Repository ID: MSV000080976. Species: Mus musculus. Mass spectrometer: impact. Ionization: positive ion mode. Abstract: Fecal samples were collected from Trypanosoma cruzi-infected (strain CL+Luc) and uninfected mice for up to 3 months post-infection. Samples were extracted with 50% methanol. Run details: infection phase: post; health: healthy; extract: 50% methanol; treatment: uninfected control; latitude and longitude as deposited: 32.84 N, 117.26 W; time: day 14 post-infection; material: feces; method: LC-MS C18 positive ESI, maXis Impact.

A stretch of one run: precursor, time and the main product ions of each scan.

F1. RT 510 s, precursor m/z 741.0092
737.4948 = 44; 710.4351 = 24; 709.4289 = 36; 651.3926 = 41; 621.4260 = 20;
593.3456 = 25; 535.3087 = 42; 505.3362 = 34; 477.2700 = 33; 447.2939 = 47;
419.2284 = 29; 389.2520 = 38; 371.2389 = 23; 361.1860 = 40; 331.2093 = 20;
313.2032 = 30; 233.1775 = 28; 205.1108 = 33; 186.1287 = 53; 175.1382 = 84;
157.1258 = 32; 157.1109 = 34; 147.0717 = 19; 117.0979 = 100; 108.0906 = 20;
103.0459 = 43; 99.0870 = 35; 87.0500 = 20

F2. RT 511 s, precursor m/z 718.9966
715.4643 = 21; 692.9726 = 13; 665.4051 = 27; 607.3680 = 39; 563.3744 = 14;
549.3247 = 24; 505.3339 = 18; 491.2841 = 28; 447.2952 = 26; 433.2444 = 27;
389.2529 = 28; 375.2007 = 42; 371.2427 = 13; 331.2137 = 23; 313.2005 = 13;
291.2217 = 13; 233.1805 = 37; 186.1293 = 32; 175.1388 = 62; 166.1343 = 14;
157.1259 = 23; 157.1107 = 29; 117.0972 = 100; 115.0802 = 19; 108.0923 = 17;
103.0453 = 34; 99.0868 = 25; 81.0394 = 12

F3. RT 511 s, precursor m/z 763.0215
761.4741 = 10; 760.5131 = 14; 760.0179 = 55; 759.5139 = 100; 759.0118 = 22;
753.4627 = 12; 695.4160 = 15; 637.3763 = 17; 579.3389 = 10; 563.3744 = 9;
505.3363 = 10; 447.2943 = 20; 405.2115 = 15; 389.2503 = 16; 347.1704 = 11;
331.2005 = 9; 291.2173 = 9; 233.1798 = 18; 215.1504 = 12; 186.1296 = 19;
175.1391 = 54; 157.1279 = 20; 137.1125 = 9; 117.0974 = 52; 115.0820 = 17;
103.0462 = 21; 99.0858 = 20; 87.0510 = 11

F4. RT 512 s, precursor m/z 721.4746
721.4736 = 100; 692.9713 = 1; 692.4771 = 1; 666.4158 = 1; 665.4092 = 3;
607.3674 = 2; 563.3805 = 1; 549.3275 = 2; 505.3363 = 1; 491.2880 = 2;
447.2941 = 2; 433.2444 = 3; 389.2542 = 4; 375.2020 = 3; 331.2137 = 1;
313.2018 = 1; 233.1799 = 2; 215.1531 = 1; 186.1304 = 2; 175.1393 = 4;
161.0874 = 2; 157.1255 = 2; 157.1102 = 2; 117.0968 = 6; 115.0815 = 2;
103.0450 = 2; 99.0878 = 2; 81.0392 = 2

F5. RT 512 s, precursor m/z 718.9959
717.4447 = 16; 715.9775 = 17; 715.4775 = 33; 692.9779 = 17; 692.4730 = 22;
665.4120 = 38; 607.3680 = 33; 563.3765 = 17; 549.3266 = 39; 505.3349 = 24;
491.2843 = 34; 447.2950 = 42; 433.2404 = 43; 389.2542 = 35; 375.2010 = 43;
371.2466 = 17; 331.2144 = 20; 313.2100 = 24; 233.1796 = 39; 186.1287 = 37;
175.1386 = 80; 157.1277 = 36; 133.0922 = 18; 117.0974 = 100; 115.0812 = 36;
108.0936 = 22; 103.0458 = 42; 99.0872 = 23

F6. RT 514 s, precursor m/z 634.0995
631.4104 = 29; 631.0627 = 22; 622.4246 = 17; 621.4213 = 35; 583.3247 = 14;
564.3783 = 25; 563.3832 = 58; 525.2958 = 15; 506.3381 = 19; 505.3360 = 95;
477.7881 = 16; 448.3049 = 30; 447.2945 = 100; 445.2786 = 15; 390.2578 = 23;
389.2541 = 70; 331.2127 = 49; 313.2043 = 42; 291.2163 = 17; 233.1792 = 32;
175.1376 = 66; 157.1292 = 34; 133.0926 = 41; 117.0976 = 95; 115.0822 = 17;
108.0931 = 17; 89.0662 = 21; 87.0501 = 20

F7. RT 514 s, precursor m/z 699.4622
699.4612 = 100; 697.7632 = 2; 697.4321 = 3; 695.9643 = 2; 681.4437 = 2;
680.4520 = 2; 679.4326 = 2; 670.9570 = 2; 670.4588 = 2; 621.3873 = 3;
563.3502 = 2; 505.3095 = 3; 447.2683 = 3; 389.2532 = 3; 389.2250 = 2;
313.2014 = 2; 291.2224 = 2; 233.1827 = 3; 186.1307 = 1; 177.1187 = 2;
175.1387 = 7; 157.1094 = 2; 144.0838 = 2; 133.0920 = 2; 117.0983 = 7;
117.0614 = 2; 99.0872 = 2; 87.0511 = 2

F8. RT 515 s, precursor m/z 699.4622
699.4620 = 100; 697.4166 = 2; 697.0856 = 2; 679.4286 = 3; 670.9598 = 3;
670.4638 = 4; 639.4247 = 1; 621.3876 = 2; 563.3460 = 3; 505.3318 = 2;
505.3057 = 3; 447.2914 = 4; 447.2610 = 3; 389.2466 = 4; 389.2227 = 3;
313.2032 = 2; 233.1787 = 2; 186.1317 = 2; 177.1183 = 1; 175.1375 = 4;
157.1280 = 3; 157.1101 = 2; 133.0916 = 3; 117.0974 = 4; 117.0600 = 1;
115.0835 = 2; 99.0875 = 3; 87.0511 = 2

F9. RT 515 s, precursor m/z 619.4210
616.4029 = 36; 616.0592 = 34; 600.8856 = 27; 597.3510 = 60; 571.3589 = 25;
563.3800 = 55; 561.3726 = 32; 542.3389 = 33; 539.3109 = 41; 505.3357 = 51;
481.2677 = 78; 455.2739 = 62; 448.2978 = 29; 447.2930 = 86; 426.2535 = 38;
397.2358 = 27; 389.2553 = 100; 331.2134 = 60; 313.1986 = 24; 233.1810 = 43;
175.1380 = 99; 166.0950 = 26; 157.1307 = 53; 133.0915 = 52; 117.0959 = 95;
115.0794 = 31; 89.0664 = 25; 87.0516 = 44

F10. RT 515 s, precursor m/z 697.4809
694.4512 = 20; 679.4455 = 33; 671.4661 = 20; 670.9567 = 34; 670.4578 = 64;
639.7592 = 21; 639.4299 = 20; 621.3848 = 46; 563.3376 = 32; 506.3091 = 20;
505.3299 = 30; 505.2997 = 23; 447.2962 = 45; 447.2559 = 41; 389.2533 = 44;
389.2199 = 40; 313.2013 = 32; 233.1797 = 39; 177.1160 = 30; 175.1368 = 100;
175.1004 = 20; 157.1269 = 54; 144.0825 = 25; 133.0917 = 42; 117.0973 = 96;
117.0618 = 26; 115.0820 = 31; 99.0872 = 29

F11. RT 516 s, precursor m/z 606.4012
606.3980 = 100; 604.4044 = 6; 604.0599 = 5; 603.4034 = 5; 563.3763 = 7;
553.3186 = 7; 549.3493 = 3; 520.3204 = 4; 505.3349 = 9; 495.2769 = 4;
491.3077 = 5; 462.7895 = 3; 462.2845 = 4; 448.2989 = 3; 447.2977 = 12;
437.2369 = 8; 433.2710 = 5; 404.2437 = 4; 389.2536 = 12; 375.2246 = 4;
371.2440 = 5; 331.2109 = 5; 313.2017 = 7; 255.1564 = 3; 177.1155 = 4;
175.1389 = 7; 117.0970 = 15; 89.0659 = 6

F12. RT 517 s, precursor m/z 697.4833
679.4281 = 27; 671.4600 = 25; 670.9587 = 38; 670.4627 = 43; 639.7625 = 19;
621.3790 = 49; 563.3458 = 40; 505.3323 = 38; 505.3023 = 46; 447.2925 = 34;
447.2634 = 27; 389.2523 = 48; 389.2194 = 42; 331.2106 = 24; 313.2029 = 25;
233.1767 = 45; 186.1290 = 21; 177.1177 = 26; 175.1376 = 100; 175.1011 = 20;
157.1285 = 44; 157.1086 = 46; 133.0921 = 20; 117.0963 = 94; 117.0611 = 47;
115.0799 = 19; 99.0871 = 26; 87.0509 = 24

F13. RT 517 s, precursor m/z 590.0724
567.3441 = 47; 564.3806 = 23; 563.3756 = 49; 556.3579 = 24; 527.3348 = 25;
509.2972 = 27; 506.3376 = 24; 505.3362 = 71; 469.2900 = 43; 451.2523 = 31;
448.2964 = 28; 447.2940 = 80; 440.7708 = 26; 440.2701 = 25; 394.2219 = 31;
393.2140 = 55; 389.2522 = 76; 371.2392 = 36; 331.2118 = 45; 313.2009 = 50;
233.1808 = 28; 177.1168 = 35; 175.1376 = 48; 133.0918 = 47; 117.0967 = 100;
115.0817 = 27; 89.0670 = 26; 87.0506 = 33

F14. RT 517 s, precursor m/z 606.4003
606.3972 = 100; 604.7144 = 4; 604.4041 = 5; 604.3623 = 5; 604.0505 = 5;
603.4119 = 7; 603.3766 = 4; 578.3682 = 5; 563.3792 = 6; 553.3247 = 5;
506.3391 = 5; 505.3361 = 10; 491.3073 = 4; 462.7900 = 4; 462.2809 = 5;
448.3014 = 5; 447.2951 = 16; 437.2375 = 4; 433.2623 = 4; 389.2555 = 12;
346.1992 = 4; 331.2112 = 10; 313.2011 = 6; 177.1180 = 4; 175.1388 = 9;
133.0907 = 8; 117.0971 = 15; 115.0820 = 4

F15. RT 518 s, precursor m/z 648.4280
648.4275 = 100; 646.4158 = 6; 646.0630 = 5; 645.7480 = 17; 645.4138 = 38;
645.0836 = 26; 644.7435 = 7; 613.9152 = 4; 613.4135 = 8; 612.9176 = 22;
612.4185 = 24; 591.0692 = 5; 577.3593 = 4; 505.3297 = 6; 447.2958 = 7;
435.2559 = 4; 403.2311 = 6; 389.2571 = 8; 377.2191 = 5; 345.1917 = 4;
313.2044 = 5; 233.1810 = 8; 175.1384 = 5; 157.1094 = 4; 133.0930 = 8;
117.0967 = 17; 115.0808 = 6; 89.0668 = 6

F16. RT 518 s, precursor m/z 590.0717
588.3769 = 23; 567.3387 = 37; 563.3773 = 48; 556.3489 = 21; 509.2960 = 34;
505.3395 = 65; 498.3117 = 22; 469.2871 = 26; 451.2510 = 31; 448.2929 = 23;
447.2953 = 100; 440.2617 = 21; 429.2876 = 25; 411.2486 = 19; 407.1944 = 20;
393.2117 = 43; 389.2544 = 74; 382.2231 = 22; 332.2170 = 20; 331.2140 = 27;
313.2031 = 57; 233.1755 = 24; 175.1369 = 58; 157.1270 = 20; 144.0836 = 19;
133.0933 = 39; 117.0969 = 57; 89.0673 = 32

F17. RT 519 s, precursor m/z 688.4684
685.9514 = 21; 685.7850 = 29; 685.4531 = 53; 685.1154 = 100; 684.7832 = 76;
684.4373 = 20; 679.4371 = 23; 669.7773 = 26; 669.4412 = 28; 629.7667 = 19;
621.3839 = 38; 607.3977 = 40; 563.3792 = 22; 563.3419 = 33; 505.3091 = 35;
447.2632 = 51; 433.2803 = 26; 389.2600 = 34; 389.2164 = 31; 375.2399 = 25;
331.2122 = 18; 233.1807 = 40; 175.1395 = 42; 157.1270 = 41; 157.1095 = 38;
117.0985 = 92; 115.0797 = 22; 99.0869 = 32

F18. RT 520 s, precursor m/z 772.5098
772.5079 = 100; 767.4804 = 4; 709.4333 = 2; 651.3902 = 2; 621.4170 = 2;
593.3491 = 3; 535.3093 = 2; 505.3369 = 3; 477.2668 = 2; 447.2922 = 5;
419.2284 = 3; 389.2521 = 4; 371.2438 = 2; 361.1848 = 2; 331.2134 = 2;
313.2012 = 2; 233.1795 = 4; 215.1530 = 2; 186.1295 = 3; 175.1385 = 4;
157.1265 = 3; 157.1084 = 3; 147.0708 = 2; 117.0973 = 6; 115.0804 = 2;
108.0912 = 2; 103.0454 = 2; 99.0867 = 3

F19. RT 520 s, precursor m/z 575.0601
573.4253 = 28; 573.3594 = 25; 572.7126 = 20; 572.3965 = 26; 572.3594 = 22;
564.3666 = 23; 563.3769 = 67; 534.8475 = 21; 523.3064 = 23; 505.3300 = 81;
476.2993 = 22; 448.2958 = 24; 447.2920 = 68; 446.2745 = 21; 421.2038 = 21;
418.2581 = 40; 407.2332 = 20; 389.2546 = 100; 349.1884 = 45; 331.2085 = 62;
313.2018 = 38; 177.1188 = 28; 175.1394 = 40; 166.0973 = 21; 133.0909 = 27;
117.0970 = 98; 99.0851 = 21; 87.0499 = 21

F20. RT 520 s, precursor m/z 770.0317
768.4759 = 26; 767.4740 = 40; 766.5024 = 18; 709.4385 = 36; 651.3948 = 39;
621.4214 = 19; 593.3555 = 29; 563.3793 = 21; 535.3108 = 24; 505.3355 = 32;
477.2713 = 41; 447.2942 = 53; 419.2259 = 26; 389.2537 = 43; 331.2123 = 20;
313.2002 = 20; 233.1799 = 49; 205.1102 = 23; 186.1296 = 44; 175.1376 = 86;
157.1268 = 50; 157.1086 = 31; 117.0973 = 100; 115.0818 = 27; 108.0924 = 31;
103.0461 = 43; 99.0860 = 21; 87.0520 = 23

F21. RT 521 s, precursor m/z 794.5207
794.5206 = 100; 792.1747 = 1; 753.4525 = 3; 696.4235 = 1; 695.4180 = 3;
637.3796 = 2; 579.3311 = 2; 563.3813 = 2; 521.2979 = 2; 505.3364 = 3;
463.2528 = 2; 447.2930 = 3; 405.2130 = 3; 390.2531 = 1; 389.2540 = 4;
331.2102 = 2; 313.2037 = 3; 233.1799 = 4; 186.1275 = 2; 175.1382 = 6;
165.0888 = 1; 157.1273 = 3; 157.1077 = 2; 133.0922 = 2; 117.0975 = 9;
115.0804 = 2; 103.0448 = 2; 99.0870 = 3

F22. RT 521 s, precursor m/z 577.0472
577.0452 = 100; 575.0361 = 3; 574.6964 = 4; 574.0192 = 5; 563.3694 = 8;
534.3426 = 4; 523.3035 = 5; 505.3361 = 8; 476.3008 = 5; 447.2893 = 13;
418.2539 = 6; 407.2251 = 5; 390.2555 = 5; 389.2498 = 14; 371.2423 = 6;
349.1819 = 11; 331.2126 = 11; 327.2032 = 4; 313.1998 = 8; 177.1164 = 3;
175.1385 = 6; 133.0917 = 5; 117.0972 = 15; 99.0883 = 6

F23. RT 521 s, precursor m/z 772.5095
772.5080 = 100; 767.4782 = 4; 709.4374 = 3; 651.3954 = 3; 593.3517 = 3;
563.3783 = 2; 535.3132 = 2; 505.3350 = 4; 477.2696 = 3; 447.2954 = 4;
419.2254 = 2; 389.2519 = 3; 361.1850 = 2; 331.2117 = 2; 313.2038 = 2;
233.1796 = 3; 215.1509 = 1; 205.1116 = 1; 186.1310 = 3; 175.1382 = 5;
172.0965 = 2; 157.1096 = 3; 147.0701 = 1; 117.0972 = 7; 115.0820 = 2;
103.0460 = 2; 99.0871 = 3; 87.0519 = 2

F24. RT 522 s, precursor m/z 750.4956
750.4958 = 100; 748.8258 = 2; 748.4873 = 4; 748.1564 = 6; 747.8192 = 9;
747.4849 = 7; 723.4513 = 3; 665.4093 = 3; 607.3669 = 2; 563.3743 = 2;
549.3234 = 3; 505.3387 = 3; 491.2839 = 3; 447.2966 = 4; 433.2426 = 3;
389.2548 = 3; 375.2024 = 2; 331.2138 = 1; 233.1805 = 2; 186.1286 = 4;
175.1384 = 6; 157.1254 = 2; 157.1100 = 3; 133.0907 = 1; 117.0972 = 6;
103.0448 = 2; 99.0865 = 2; 81.0395 = 2

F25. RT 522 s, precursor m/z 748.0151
745.8530 = 35; 745.5172 = 48; 745.1813 = 78; 745.0033 = 17; 744.8461 = 50;
744.4920 = 29; 723.4515 = 31; 721.4847 = 16; 665.4126 = 27; 607.3664 = 35;
563.3751 = 16; 549.3286 = 30; 505.3348 = 19; 491.2859 = 32; 447.2961 = 43;
433.2429 = 30; 389.2539 = 49; 375.2012 = 23; 233.1808 = 57; 186.1303 = 26;
175.1383 = 100; 157.1269 = 40; 133.0931 = 17; 117.0975 = 100; 115.0807 = 18;
103.0453 = 35; 99.0872 = 42; 87.0519 = 29

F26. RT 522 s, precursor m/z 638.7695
636.4131 = 31; 636.0831 = 40; 635.7432 = 63; 635.4030 = 38; 621.4153 = 27;
581.3887 = 25; 581.0577 = 33; 579.3746 = 27; 563.3753 = 41; 505.3347 = 47;
463.2935 = 31; 447.2933 = 78; 389.2514 = 78; 331.2145 = 26; 313.2033 = 37;
233.1792 = 48; 177.1183 = 43; 175.1386 = 75; 166.0947 = 24; 157.1294 = 45;
144.0831 = 44; 133.0918 = 100; 117.0974 = 93; 115.0833 = 31; 99.0881 = 42;
89.0673 = 45; 87.0523 = 52; 81.0382 = 25

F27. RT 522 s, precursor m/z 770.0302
768.4932 = 30; 767.4818 = 44; 767.0112 = 33; 766.5222 = 100; 709.4395 = 26;
651.3972 = 43; 621.4192 = 24; 593.3490 = 36; 563.3796 = 39; 535.3057 = 35;
505.3387 = 37; 477.2732 = 30; 447.2943 = 49; 419.2295 = 32; 389.2519 = 33;
361.1880 = 42; 331.2128 = 29; 313.2000 = 25; 233.1793 = 65; 215.1480 = 26;
186.1298 = 63; 175.1375 = 95; 157.1269 = 55; 157.1115 = 37; 117.0966 = 86;
115.0814 = 34; 103.0458 = 42; 99.0873 = 33

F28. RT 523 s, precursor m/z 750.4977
750.4973 = 100; 748.4933 = 3; 748.1537 = 5; 747.8212 = 8; 747.4919 = 7;
723.4557 = 2; 666.4243 = 1; 665.4103 = 2; 607.3695 = 2; 549.3308 = 2;
505.3386 = 2; 491.2874 = 2; 448.2976 = 1; 447.2984 = 3; 433.2448 = 2;
389.2568 = 3; 375.2041 = 2; 331.2186 = 2; 313.2032 = 2; 233.1795 = 2;
186.1297 = 3; 175.1390 = 3; 157.1273 = 3; 157.1118 = 2; 117.0975 = 6;
115.0824 = 1; 103.0463 = 2; 99.0874 = 1

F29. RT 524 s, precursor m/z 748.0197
745.8494 = 34; 745.5193 = 57; 745.1873 = 100; 744.8501 = 60; 744.5011 = 24;
723.4549 = 34; 665.4132 = 34; 607.3702 = 34; 563.3804 = 20; 549.3282 = 29;
505.3374 = 34; 491.2870 = 32; 447.2949 = 40; 433.2462 = 34; 389.2539 = 39;
375.2041 = 39; 255.1624 = 21; 233.1802 = 68; 186.1307 = 49; 175.1391 = 80;
161.0858 = 24; 157.1293 = 48; 157.1087 = 33; 117.0983 = 65; 115.0819 = 23;
108.0919 = 22; 103.0469 = 48; 99.0872 = 22

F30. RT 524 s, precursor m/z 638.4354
635.7412 = 28; 635.4108 = 60; 623.4036 = 24; 621.4180 = 43; 563.3754 = 42;
539.3046 = 25; 505.3396 = 65; 491.3225 = 28; 484.3015 = 24; 481.2657 = 37;
455.2806 = 32; 448.3007 = 31; 447.2972 = 57; 389.2533 = 100; 331.2099 = 26;
313.2031 = 35; 255.1629 = 31; 233.1786 = 37; 177.1162 = 37; 175.1375 = 88;
157.1288 = 35; 144.0824 = 30; 133.0913 = 64; 117.0973 = 80; 115.0818 = 32;
99.0877 = 40; 89.0676 = 27; 87.0519 = 26

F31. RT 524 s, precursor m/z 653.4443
651.4134 = 30; 650.4161 = 34; 641.3740 = 27; 621.4228 = 22; 593.3739 = 23;
583.3280 = 36; 563.3793 = 37; 525.2938 = 26; 506.3286 = 20; 505.3390 = 41;
477.2952 = 22; 447.2968 = 59; 419.2631 = 20; 389.2527 = 79; 331.2083 = 27;
313.2057 = 28; 255.1602 = 19; 233.1795 = 32; 177.1185 = 27; 175.1381 = 79;
157.1289 = 30; 157.1091 = 19; 133.0921 = 56; 117.0966 = 100; 115.0817 = 45;
99.0868 = 39; 89.0681 = 32; 87.0501 = 27

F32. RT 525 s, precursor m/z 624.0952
622.0293 = 100; 621.4205 = 96; 621.0737 = 52; 620.7354 = 44; 611.3602 = 47;
593.3906 = 28; 563.3771 = 62; 553.3284 = 32; 549.3552 = 30; 505.3374 = 72;
447.2938 = 87; 437.2414 = 39; 433.2613 = 32; 389.2517 = 94; 389.2170 = 28;
371.2455 = 35; 331.2165 = 36; 313.2046 = 40; 233.1808 = 38; 177.1191 = 58;
175.1403 = 73; 157.1291 = 35; 144.0814 = 28; 133.0924 = 70; 117.0979 = 93;
115.0807 = 30; 99.0872 = 33; 89.0665 = 61

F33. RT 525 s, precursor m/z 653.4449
651.3984 = 36; 650.7425 = 47; 650.4106 = 55; 650.0850 = 44; 641.3765 = 62;
621.4201 = 56; 583.3313 = 41; 563.3813 = 44; 535.3306 = 30; 525.2953 = 47;
506.3203 = 39; 505.3270 = 48; 448.2719 = 32; 447.2982 = 59; 389.2544 = 86;
371.2420 = 30; 331.2135 = 44; 313.1989 = 34; 177.1209 = 56; 175.1385 = 89;
157.1281 = 67; 144.0832 = 28; 133.0925 = 69; 117.0979 = 100; 115.0830 = 64;
108.0939 = 58; 99.0891 = 54; 89.0662 = 42

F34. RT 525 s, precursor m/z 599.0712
597.3934 = 19; 597.0682 = 24; 596.7281 = 59; 596.3952 = 96; 596.0600 = 100;
595.3310 = 7; 563.3855 = 11; 537.2950 = 7; 505.3320 = 17; 454.2705 = 6;
447.2979 = 28; 425.2531 = 6; 421.2081 = 8; 389.2584 = 15; 371.2408 = 12;
363.1641 = 12; 331.2128 = 11; 313.2016 = 7; 233.1835 = 6; 175.1389 = 20;
157.1292 = 10; 133.0927 = 8; 117.0965 = 24; 115.0806 = 10; 103.0463 = 7;
99.0870 = 10; 89.0658 = 7; 87.0526 = 6

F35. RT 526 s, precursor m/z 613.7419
612.0750 = 7; 611.9001 = 3; 611.7365 = 21; 611.4017 = 49; 611.0693 = 87;
610.9833 = 2; 610.8171 = 2; 610.7365 = 100; 610.3895 = 4; 581.3222 = 2;
563.3823 = 3; 545.3641 = 2; 534.3200 = 2; 505.3367 = 6; 495.2814 = 3;
447.2935 = 7; 437.2372 = 4; 407.1870 = 3; 390.2598 = 3; 389.2532 = 5;
371.2455 = 2; 177.1162 = 3; 175.1395 = 7; 133.0910 = 3; 117.0973 = 9;
115.0802 = 5; 89.0664 = 4; 87.0506 = 4

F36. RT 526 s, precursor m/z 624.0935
622.4222 = 24; 622.0312 = 45; 621.4219 = 52; 620.7341 = 23; 611.3673 = 45;
607.3911 = 21; 578.3654 = 18; 563.3770 = 28; 553.3266 = 28; 549.3452 = 26;
506.3415 = 22; 505.3370 = 41; 495.2826 = 22; 491.3042 = 34; 462.2783 = 18;
447.2952 = 54; 437.2380 = 37; 433.2669 = 25; 389.2523 = 62; 371.2417 = 19;
331.2105 = 31; 313.2029 = 40; 233.1767 = 19; 175.1387 = 57; 133.0922 = 28;
117.0973 = 100; 99.0870 = 27; 89.0664 = 38

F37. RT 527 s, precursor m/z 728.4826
728.4822 = 100; 703.8022 = 2; 703.4604 = 2; 699.9812 = 1; 699.4746 = 2;
679.4301 = 2; 621.3887 = 3; 564.3797 = 1; 564.3490 = 1; 563.3768 = 2;
563.3428 = 2; 505.3145 = 2; 447.2905 = 5; 447.2620 = 4; 389.2523 = 4;
389.2192 = 2; 331.2086 = 1; 313.2031 = 1; 233.1798 = 3; 215.1476 = 1;
186.1301 = 4; 177.1171 = 1; 175.1381 = 7; 157.1266 = 4; 157.1091 = 3;
117.0975 = 7; 117.0612 = 3; 99.0872 = 2

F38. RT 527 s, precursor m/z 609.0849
606.7322 = 34; 606.3974 = 43; 606.0641 = 31; 567.3370 = 51; 563.3783 = 34;
509.2946 = 32; 506.3401 = 20; 505.3401 = 67; 505.3038 = 20; 469.2918 = 22;
451.2527 = 20; 448.2929 = 22; 447.2947 = 89; 440.2641 = 19; 393.2135 = 46;
389.2538 = 77; 371.2427 = 35; 331.2107 = 35; 313.2023 = 25; 233.1832 = 27;
175.1374 = 67; 144.0818 = 19; 133.0904 = 50; 117.0980 = 100; 115.0822 = 24;
99.0875 = 23; 89.0669 = 36

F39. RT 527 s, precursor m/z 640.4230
640.4210 = 100; 638.7143 = 7; 638.3875 = 7; 638.1822 = 3; 637.9319 = 5;
637.6876 = 4; 637.4249 = 4; 637.3929 = 4; 597.3444 = 7; 564.3824 = 4;
563.3787 = 7; 539.3085 = 5; 505.3344 = 8; 484.2956 = 4; 481.2615 = 3;
455.2721 = 4; 447.2955 = 13; 429.2825 = 4; 397.2324 = 5; 389.2525 = 10;
331.2133 = 6; 313.2010 = 5; 233.1774 = 4; 175.1382 = 9; 133.0929 = 4;
117.0964 = 13; 99.0869 = 5; 89.0677 = 4

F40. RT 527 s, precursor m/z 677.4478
677.4493 = 100; 675.4436 = 7; 675.1124 = 11; 674.7790 = 22; 674.4429 = 44;
674.3730 = 4; 674.1063 = 32; 655.0927 = 5; 642.9468 = 5; 642.4393 = 12;
641.9412 = 21; 641.4384 = 30; 625.4149 = 3; 615.4236 = 4; 563.3788 = 6;
519.3118 = 5; 505.3302 = 4; 461.2829 = 4; 447.2970 = 8; 389.2525 = 7;
175.1385 = 12; 157.1271 = 5; 133.0924 = 6; 117.0974 = 15; 115.0801 = 7;
99.0875 = 5; 89.0666 = 5; 87.0526 = 4

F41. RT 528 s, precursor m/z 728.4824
728.4824 = 100; 703.7925 = 2; 699.4764 = 4; 680.4315 = 1; 679.4277 = 3;
621.3814 = 3; 564.3459 = 1; 563.3707 = 2; 563.3414 = 3; 505.3362 = 4;
505.3017 = 4; 447.2975 = 4; 447.2583 = 3; 389.2532 = 3; 389.2192 = 3;
331.2130 = 2; 313.2023 = 3; 233.1793 = 2; 215.1501 = 1; 186.1284 = 2;
175.1383 = 6; 157.1281 = 2; 157.1080 = 2; 117.0971 = 7; 117.0617 = 3;
115.0809 = 2; 99.0880 = 1; 87.0523 = 2

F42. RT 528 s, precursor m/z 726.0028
722.9934 = 32; 722.7934 = 25; 722.4958 = 57; 721.9896 = 22; 703.7896 = 36;
703.4562 = 30; 699.9927 = 35; 699.4810 = 36; 680.4351 = 24; 679.4249 = 40;
622.3799 = 28; 621.3961 = 44; 563.3541 = 39; 505.3374 = 51; 505.3064 = 43;
447.2921 = 54; 447.2584 = 70; 389.2503 = 67; 313.2022 = 28; 233.1811 = 46;
175.1379 = 100; 175.1023 = 22; 157.1267 = 41; 157.1116 = 28; 117.0970 = 92;
117.0602 = 53; 115.0817 = 28; 99.0877 = 45

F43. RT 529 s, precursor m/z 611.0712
611.0699 = 100; 608.7224 = 5; 608.0455 = 3; 568.3412 = 3; 567.3363 = 5;
563.3774 = 8; 527.3334 = 3; 506.3390 = 3; 505.3357 = 10; 498.3108 = 4;
469.2926 = 7; 451.2516 = 4; 448.3024 = 4; 447.2928 = 13; 411.2482 = 5;
393.2131 = 7; 389.2548 = 13; 382.2290 = 3; 371.2430 = 3; 331.2119 = 6;
313.2036 = 6; 255.1611 = 3; 233.1811 = 6; 175.1383 = 8; 144.0838 = 5;
133.0897 = 5; 117.0967 = 11; 99.0870 = 3

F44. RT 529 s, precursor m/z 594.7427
592.3829 = 28; 591.7255 = 40; 591.3770 = 35; 581.3549 = 31; 563.3743 = 66;
534.3395 = 41; 523.3135 = 25; 505.3359 = 92; 476.3055 = 24; 465.2673 = 43;
447.2903 = 84; 418.2589 = 33; 407.2254 = 31; 390.2597 = 24; 389.2531 = 90;
371.2402 = 32; 349.1843 = 43; 331.2145 = 52; 313.1999 = 36; 233.1812 = 32;
177.1165 = 39; 175.1371 = 54; 157.1258 = 26; 133.0922 = 34; 117.0970 = 100;
115.0803 = 24; 99.0885 = 35; 89.0674 = 50

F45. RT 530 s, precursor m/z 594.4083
591.7232 = 21; 591.3827 = 30; 581.3488 = 37; 563.3700 = 53; 523.3080 = 36;
505.3325 = 56; 476.3022 = 17; 448.2974 = 28; 447.2951 = 86; 418.2552 = 26;
407.2276 = 34; 390.2561 = 27; 389.2498 = 100; 371.2405 = 27; 349.1842 = 43;
331.2140 = 57; 313.2011 = 40; 255.1607 = 18; 233.1782 = 29; 197.1179 = 18;
175.1372 = 67; 157.1278 = 23; 133.0907 = 35; 117.0972 = 80; 115.0817 = 23;
99.0879 = 23; 89.0659 = 18; 87.0506 = 29

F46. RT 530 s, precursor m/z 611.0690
611.0699 = 100; 609.3752 = 4; 608.0521 = 4; 567.3456 = 4; 564.3837 = 3;
563.3776 = 5; 509.2982 = 3; 505.3362 = 12; 498.3119 = 3; 469.2897 = 4;
451.2527 = 3; 448.2990 = 3; 447.2953 = 13; 440.7667 = 3; 440.2691 = 5;
411.2476 = 4; 393.2157 = 7; 389.2544 = 12; 382.2299 = 3; 371.2438 = 3;
331.2131 = 6; 313.2011 = 6; 233.1805 = 6; 177.1185 = 4; 175.1385 = 5;
157.1277 = 3; 133.0904 = 3; 117.0968 = 12

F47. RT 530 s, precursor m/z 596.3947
596.3946 = 100; 593.7141 = 3; 593.3708 = 3; 581.3530 = 5; 563.3708 = 9;
523.3127 = 3; 506.3427 = 3; 505.3341 = 11; 476.2976 = 4; 465.2760 = 3;
447.2927 = 15; 418.2576 = 3; 407.2312 = 3; 390.2556 = 3; 389.2538 = 12;
371.2448 = 5; 360.2172 = 3; 349.1868 = 7; 331.2095 = 6; 313.2029 = 6;
233.1790 = 5; 176.1415 = 3; 175.1376 = 6; 133.0915 = 6; 117.0974 = 10;
115.0821 = 4; 99.0873 = 4; 89.0661 = 3

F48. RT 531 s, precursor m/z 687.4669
685.4360 = 33; 685.2085 = 33; 684.9570 = 19; 684.4494 = 47; 684.1073 = 26;
680.0853 = 17; 637.4149 = 18; 629.7607 = 45; 629.4281 = 48; 623.3962 = 27;
621.4227 = 22; 563.3771 = 25; 505.3350 = 32; 477.3066 = 30; 447.2904 = 41;
433.2751 = 24; 389.2548 = 39; 233.1769 = 29; 221.1427 = 24; 177.1170 = 33;
175.1387 = 60; 157.1265 = 18; 133.0938 = 64; 117.0979 = 100; 115.0816 = 24;
99.0881 = 27; 89.0669 = 37; 81.0392 = 19

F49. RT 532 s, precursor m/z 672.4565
672.4651 = 2; 670.4579 = 100; 670.1019 = 3; 669.9536 = 12; 669.7642 = 5;
669.4460 = 20; 669.3701 = 2; 669.0954 = 2; 651.4321 = 3; 614.7492 = 2;
563.3752 = 3; 505.3391 = 4; 447.2873 = 3; 407.2298 = 2; 393.2168 = 3;
389.2519 = 4; 371.2410 = 2; 349.1871 = 2; 331.2100 = 2; 233.1771 = 4;
177.1176 = 5; 175.1383 = 8; 157.1275 = 4; 133.0918 = 6; 117.0974 = 12;
99.0873 = 2; 89.0666 = 2; 87.0515 = 3

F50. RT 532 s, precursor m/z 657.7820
655.7642 = 29; 655.4298 = 77; 655.0956 = 54; 654.7582 = 90; 654.4348 = 28;
637.4136 = 31; 600.0702 = 27; 593.3823 = 30; 563.3783 = 33; 505.3411 = 34;
493.3018 = 32; 463.2890 = 34; 447.2945 = 52; 407.2272 = 32; 405.2478 = 35;
389.2527 = 28; 349.1893 = 32; 347.2048 = 27; 233.1778 = 32; 177.1169 = 53;
175.1376 = 50; 157.1277 = 42; 133.0926 = 57; 117.0978 = 100; 115.0820 = 52;
99.0889 = 33; 89.0663 = 42; 87.0523 = 33

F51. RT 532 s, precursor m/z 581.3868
581.3843 = 100; 578.6848 = 3; 563.3729 = 7; 537.3246 = 4; 512.3275 = 3;
505.3344 = 7; 479.2847 = 3; 454.2857 = 3; 448.3026 = 4; 447.2955 = 10;
425.2635 = 3; 421.2456 = 5; 389.2536 = 14; 371.2458 = 4; 363.2030 = 5;
331.2159 = 6; 313.2033 = 6; 305.1563 = 3; 299.1453 = 15; 255.1642 = 3;
233.1783 = 4; 177.1178 = 3; 175.1413 = 5; 157.1293 = 3; 144.0821 = 3;
133.0922 = 4; 117.0972 = 11; 87.0498 = 4
